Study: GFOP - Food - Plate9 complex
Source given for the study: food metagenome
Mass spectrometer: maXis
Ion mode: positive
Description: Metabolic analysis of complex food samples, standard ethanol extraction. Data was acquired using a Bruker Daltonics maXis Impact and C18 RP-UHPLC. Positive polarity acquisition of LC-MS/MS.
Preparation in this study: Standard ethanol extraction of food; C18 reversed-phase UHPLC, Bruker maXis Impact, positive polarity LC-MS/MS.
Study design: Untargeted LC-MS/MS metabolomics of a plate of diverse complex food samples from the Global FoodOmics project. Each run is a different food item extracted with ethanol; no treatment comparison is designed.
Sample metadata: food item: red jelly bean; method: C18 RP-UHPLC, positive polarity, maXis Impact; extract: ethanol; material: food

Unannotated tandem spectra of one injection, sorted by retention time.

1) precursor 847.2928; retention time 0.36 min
strong (>30%): 145.0497 163.0607 325.1129
medium (5-30%): 85.0300 127.0387 146.0535 164.0641 289.0921 326.1194
weak (<5%): 97.0299 181.0699

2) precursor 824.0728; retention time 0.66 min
strong (>30%): 203.0526 644.0131
medium (5-30%): 204.0556 365.1041 622.0172 643.9162 645.0130

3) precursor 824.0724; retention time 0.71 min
strong (>30%): 203.0516 644.0078
medium (5-30%): 365.1047 645.0185 646.0150

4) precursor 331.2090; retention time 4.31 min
strong (>30%): 149.0600 331.2094
medium (5-30%): 105.0329 150.0650

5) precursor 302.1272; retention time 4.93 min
strong (>30%): 105.0714 133.0645
medium (5-30%): 106.0756 117.0691 123.0380 131.0039 133.0184 134.0497 134.0689 135.0785 161.0595 209.0491 229.0821 231.0978
weak (<5%): 115.0522 116.0637 172.0648

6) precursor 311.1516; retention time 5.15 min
strong (>30%): 105.0714 115.0561 117.0704 129.0698 143.0859 149.0613 159.0439 173.0617 177.0550 215.1050 216.1132 279.1212 307.1615
medium (5-30%): 131.0030 142.0768 171.1147 261.1070 308.1620

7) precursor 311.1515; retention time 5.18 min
strong (>30%): 117.0703 128.0632 129.0699 131.0042 135.0427 143.0841 149.0135 149.0603 159.0459 167.0230 171.1196 173.0595 177.0520 189.0546 205.0525 215.1059 216.1131 279.1209 307.1572

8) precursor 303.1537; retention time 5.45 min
strong (>30%): 93.0724 95.0884 117.0720 128.0606 129.0700 135.0451 143.0833 145.0676 149.0607 155.0881 161.0578 169.0649 172.0959 187.0749 191.0604 217.1238 227.1090

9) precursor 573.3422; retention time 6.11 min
strong (>30%): 327.2140 571.3243 573.3397
medium (5-30%): 285.1106 309.2063 311.2222
weak (<5%): 251.2033 286.1140 286.1414 310.2049 328.2125 343.1777 547.3256 571.2482

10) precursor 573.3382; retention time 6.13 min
strong (>30%): 327.2138 571.3234 573.3402
medium (5-30%): 285.1112 309.2032 311.2197 328.2195 343.1794
weak (<5%): 251.2003 269.2184 286.1071 291.1956 310.2078 344.1884

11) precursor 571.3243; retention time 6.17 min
strong (>30%): 309.2032 571.3223
medium (5-30%): 285.1095 310.2075
weak (<5%): 95.0872 135.1133 227.1082 251.2000 286.1155 325.1764 327.2155 343.1799 569.3000

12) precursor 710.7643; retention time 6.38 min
strong (>30%): 710.7646
medium (5-30%): 456.9601 583.8579
weak (<5%): 343.1871 457.9449

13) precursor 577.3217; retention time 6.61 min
strong (>30%): 343.1795
medium (5-30%): 95.0851 123.1208 215.1869 227.1072 245.1208 251.1992 252.2108 315.7011 325.1668 344.1810 361.1938 531.3350

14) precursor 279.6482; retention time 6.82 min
strong (>30%): 104.1078 184.0735 216.9787
medium (5-30%): 86.0990 112.9917 118.9208 125.0016 131.0025 131.0512 136.9303 139.0333 148.0363 149.0131 154.9428 162.9452 163.0173 172.9519 180.9572 185.0775 189.0554 190.9637 198.9677 199.9731 210.9660 228.9771 240.0991
weak (<5%): 166.0615 192.9532

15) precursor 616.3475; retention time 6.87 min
strong (>30%): 188.0916 313.2747 477.9906 532.3038 540.0049 558.0151
medium (5-30%): 122.0609 140.0702 170.0801 206.1046 220.0408 294.0829 314.2783 331.9505 349.9680 351.9654 393.9794 413.9785 415.9681 455.9860 475.9914 514.2958 533.3085 562.3087

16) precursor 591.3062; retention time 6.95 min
strong (>30%): 309.2040 555.3284 556.3322
medium (5-30%): 229.1206 251.2004 310.2077 343.1833 557.3367 591.3080
weak (<5%): 129.0700 149.0596 213.1276 230.1257 315.1982 556.2516

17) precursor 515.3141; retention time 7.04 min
strong (>30%): 104.1083 459.2469
medium (5-30%): 86.0977 146.9827 184.0732 313.2738 314.2803 460.2525 478.3319
weak (<5%): 105.1132 180.9583 216.9798 415.2245 419.2615 437.1965 449.1976 478.2592 479.3339 485.7772 486.2681 515.3165

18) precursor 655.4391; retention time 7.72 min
strong (>30%): 339.2150
medium (5-30%): 337.1059 340.2180
weak (<5%): 338.1062 341.2202

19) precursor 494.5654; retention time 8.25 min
strong (>30%): 494.5668
medium (5-30%): 251.0482 307.1075 363.1733 364.1789 419.2335 441.2148
weak (<5%): 252.0478 478.3271

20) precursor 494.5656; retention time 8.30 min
strong (>30%): 494.5676
medium (5-30%): 251.0473 307.1121 363.1739 441.2234
weak (<5%): 364.1803

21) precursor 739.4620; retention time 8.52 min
strong (>30%): 184.0737 306.2811
medium (5-30%): 185.0759 307.2863 337.2744 381.2245 599.5003
weak (<5%): 365.1176 382.2288 551.5034

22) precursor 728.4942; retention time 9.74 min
strong (>30%): 184.0720 728.4968
medium (5-30%): 337.1032 361.2748 362.2776
weak (<5%): 339.2851 447.2891 563.3784 621.4177

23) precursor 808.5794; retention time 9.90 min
strong (>30%): 184.0738
medium (5-30%): 146.9812 185.0775 625.5165 626.5207 749.5073 750.5071 806.5686 808.5782
weak (<5%): 86.0973 184.0271 208.0004 603.5376 604.5392

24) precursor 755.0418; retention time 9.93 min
strong (>30%): 184.0736
weak (<5%): 117.0923 505.3334

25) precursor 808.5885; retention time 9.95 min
strong (>30%): 184.0742
medium (5-30%): 146.9828 185.0781 207.9990 603.5328 625.5167 626.5195 749.5125 750.5117 808.5834
weak (<5%): 86.0975 125.0020 164.9960 604.5431 627.5226 751.5106 806.5762

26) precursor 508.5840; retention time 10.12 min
strong (>30%): 508.5818
weak (<5%): 506.5450

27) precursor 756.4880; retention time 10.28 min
strong (>30%): 184.0738
medium (5-30%): 756.4937
weak (<5%): 185.0761

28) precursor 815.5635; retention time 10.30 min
strong (>30%): 184.0734 815.5590
medium (5-30%): 337.1049 389.2510 679.4596 812.6039
weak (<5%): 115.0760 157.1031 157.1267 185.0785 186.1239 208.0027 233.1762 331.2151 447.2947 505.3354 563.3831 564.3809 605.5481 606.5474 621.4135 629.5551 631.5659 673.6068 737.5016 795.5422 813.5733 813.6265

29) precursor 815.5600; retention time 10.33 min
strong (>30%): 184.0741 815.5590
medium (5-30%): 185.0796 812.6181
weak (<5%): 115.0748 117.0900 157.1217 175.1340 207.9982 215.1448 331.2197 337.1046 338.1056 371.2401 389.2527 447.2934 505.3350 506.3499 563.3819 564.3840 605.5515 621.4224 679.4562 680.4476 795.5422 813.5539 813.6098

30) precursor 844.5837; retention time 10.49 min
strong (>30%): 844.5805
medium (5-30%): 184.0760 447.2925 621.4258 737.5015
weak (<5%): 115.0779 117.0935 157.1191 215.1482 389.2532 505.3353 563.3712 605.5536 622.4197 677.4458 679.4677 680.4639 703.5816 795.5559 841.6868 841.9176 842.6899
